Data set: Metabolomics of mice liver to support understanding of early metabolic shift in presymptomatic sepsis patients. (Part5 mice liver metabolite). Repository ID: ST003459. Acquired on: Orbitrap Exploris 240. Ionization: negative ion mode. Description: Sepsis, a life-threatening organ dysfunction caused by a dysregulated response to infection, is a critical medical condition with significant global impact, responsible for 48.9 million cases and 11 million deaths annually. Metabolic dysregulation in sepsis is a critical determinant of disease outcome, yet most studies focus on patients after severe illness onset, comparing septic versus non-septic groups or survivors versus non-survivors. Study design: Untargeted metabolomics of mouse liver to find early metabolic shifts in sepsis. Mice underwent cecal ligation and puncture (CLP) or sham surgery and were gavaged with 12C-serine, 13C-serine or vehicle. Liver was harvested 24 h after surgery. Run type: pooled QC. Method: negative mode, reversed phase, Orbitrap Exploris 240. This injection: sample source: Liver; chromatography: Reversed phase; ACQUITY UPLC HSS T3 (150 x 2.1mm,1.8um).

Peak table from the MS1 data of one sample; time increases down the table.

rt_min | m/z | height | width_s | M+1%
11.52 | 165.894 | 4.8e4 | 16 | -
11.52 | 251.914 | 4.6e4 | 10 | -
11.52 | 557.871 | 4.6e4 | 38 | -
11.52 | 519.778 | 4.3e4 | 17 | -
11.52 | 385.163 | 4.1e4 | 20 | -
11.52 | 297.925 | 4.0e4 | 9 | -
11.52 | 218.868 | 4.0e4 | 20 | -
11.53 | 206.855 | 4.9e4 | 22 | -
11.54 | 270.971 | 4.5e4 | 43 | -
11.55 | 321.872 | 4.2e4 | 24 | -
11.56 | 582.881 | 4.6e4 | 90 | -
11.56 | 271.228 | 4.6e4 | 6 | -
11.59 | 149.004 | 4.4e4 | 150 | -
11.59 | 393.894 | 3.9e4 | 34 | -
11.60 | 312.836 | 4.6e4 | 7 | -
11.60 | 384.874 | 4.6e4 | 30 | -
11.60 | 171.947 | 4.6e4 | 37 | -
11.60 | 173.876 | 3.9e4 | 9 | -
11.61 | 154.974 | 4.2e4 | 7 | -
11.61 | 305.870 | 3.9e4 | 50 | -
11.64 | 349.867 | 5.8e4 | 10 | -
11.65 | 597.790 | 4.1e4 | 7 | -
11.66 | 223.901 | 1.3e5 | 18 | -
11.66 | 339.233 | 4.4e4 | 6 | -
11.67 | 297.925 | 4.2e4 | 52 | -
11.69 | 266.896 | 5.1e4 | 157 | -
11.69 | 86.947 | 4.6e4 | 9 | -
11.70 | 793.691 | 4.7e4 | 105 | -
11.71 | 191.932 | 5.8e4 | 21 | -
11.72 | 151.884 | 4.3e4 | 22 | -
11.73 | 199.887 | 3.9e4 | 40 | -
11.73 | 507.876 | 3.9e4 | 12 | -
11.75 | 680.058 | 1.1e5 | 5 | 50
11.75 | 672.027 | 4.2e4 | 3 | -
11.76 | 670.029 | 6.0e4 | 7 | -
11.77 | 340.203 | 4.0e4 | 38 | -
11.80 | 688.752 | 5.5e4 | 11 | -
11.80 | 598.855 | 4.1e4 | 9 | -
11.81 | 462.877 | 6.3e4 | 22 | -
11.82 | 102.934 | 8.1e4 | 11 | -
11.83 | 176.949 | 4.3e4 | 35 | -
11.83 | 357.922 | 4.1e4 | 50 | -
11.83 | 544.818 | 3.9e4 | 22 | -
11.84 | 288.936 | 4.7e4 | 100 | -
11.84 | 182.902 | 4.6e4 | 20 | -
11.84 | 466.796 | 4.6e4 | 20 | -
11.84 | 142.929 | 4.4e4 | 21 | -
11.86 | 527.808 | 4.2e4 | 43 | -
11.86 | 305.870 | 4.2e4 | 26 | -
11.86 | 397.138 | 4.0e4 | 14 | -
11.88 | 556.816 | 7.6e4 | 6 | -
11.88 | 482.812 | 5.6e4 | 10 | -
11.88 | 561.865 | 5.3e4 | 4 | -
11.88 | 309.857 | 5.2e4 | 20 | -
11.88 | 271.874 | 5.1e4 | 121 | -
11.88 | 251.938 | 4.8e4 | 183 | -
11.88 | 251.915 | 4.2e4 | 19 | -
11.88 | 455.786 | 4.2e4 | 11 | -
11.88 | 500.784 | 4.2e4 | 21 | -
11.88 | 583.811 | 3.9e4 | 5 | -
11.88 | 86.947 | 3.9e4 | 14 | -
11.89 | 200.859 | 1.9e5 | 3 | -
11.89 | 223.901 | 1.6e5 | 44 | -
11.89 | 241.914 | 1.4e5 | 3 | -
11.89 | 338.874 | 1.2e5 | 3 | -
11.89 | 83.931 | 8.7e4 | 5 | -
11.89 | 235.827 | 8.2e4 | 4 | -
11.89 | 175.962 | 7.1e4 | 54 | -
11.89 | 201.867 | 6.9e4 | 14 | -
11.89 | 350.858 | 6.2e4 | 5 | -
11.89 | 550.799 | 6.1e4 | 6 | -
11.89 | 312.836 | 5.9e4 | 7 | -
11.89 | 259.872 | 4.8e4 | 7 | -
11.89 | 418.846 | 4.7e4 | 21 | -
11.89 | 225.799 | 4.6e4 | 18 | -
11.89 | 339.807 | 4.5e4 | 70 | -
11.89 | 365.884 | 4.5e4 | 62 | -
11.89 | 302.874 | 4.3e4 | 26 | -
11.89 | 147.935 | 3.9e4 | 14 | -
11.92 | 624.708 | 4.1e4 | 7 | -
11.93 | 202.929 | 4.1e4 | 23 | -
11.93 | 284.878 | 4.0e4 | 13 | -
11.94 | 165.894 | 4.8e4 | 5 | -
11.95 | 101.981 | 3.9e4 | 3 | -
11.98 | 262.858 | 4.0e4 | 26 | -
11.99 | 112.988 | 4.2e4 | 4 | -
12.00 | 130.984 | 4.0e4 | 11 | -
12.01 | 151.884 | 4.6e4 | 37 | -
12.03 | 672.780 | 5.2e4 | 9 | -
12.03 | 104.929 | 5.1e4 | 28 | -
12.04 | 356.130 | 5.1e4 | 5 | -
12.04 | 340.203 | 4.2e4 | 14 | -
12.04 | 184.890 | 4.1e4 | 112 | -
12.04 | 754.740 | 4.1e4 | 9 | -
12.06 | 233.890 | 4.4e4 | 18 | -
12.06 | 294.880 | 4.1e4 | 36 | -
12.09 | 231.871 | 4.6e4 | 30 | -
12.09 | 147.939 | 4.0e4 | 48 | -
12.09 | 426.103 | 3.9e4 | 18 | -
12.10 | 312.836 | 4.5e4 | 6 | -
